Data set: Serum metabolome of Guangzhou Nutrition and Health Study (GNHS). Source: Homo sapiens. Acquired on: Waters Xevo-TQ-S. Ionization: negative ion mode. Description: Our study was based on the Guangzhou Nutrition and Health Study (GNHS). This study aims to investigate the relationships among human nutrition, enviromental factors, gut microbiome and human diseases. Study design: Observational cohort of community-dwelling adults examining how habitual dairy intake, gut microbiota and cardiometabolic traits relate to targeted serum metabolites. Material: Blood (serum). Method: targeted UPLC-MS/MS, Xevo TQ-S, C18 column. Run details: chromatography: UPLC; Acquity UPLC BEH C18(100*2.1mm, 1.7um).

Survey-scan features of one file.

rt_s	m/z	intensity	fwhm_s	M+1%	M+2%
304	222.000	1.3e4	3	-	-
308	225.000	9.0e3	2	-	-
310	480.100	8.5e2	2	-	-
310	418.900	1.5e4	2	-	-
317	222.000	8.7e5	4	-	-
323	225.000	1.9e6	4	-	-
324	222.000	1.9e5	4	-	-
333	418.900	5.4e3	1	-	-
333	222.000	5.2e3	2	-	-
337	222.000	1.3e4	2	-	-
338	225.000	7.3e3	2	-	-
343	398.100	2.3e6	2	-	-
343	225.000	2.4e3	1	-	-
348	222.000	3.5e3	1	-	-
348	286.000	1.8e4	2	-	-
348	225.000	8.9e3	1	-	-
351	225.000	1.2e4	1	-	-
355	373.000	1.9e4	2	-	-
358	398.100	6.3e3	2	-	-
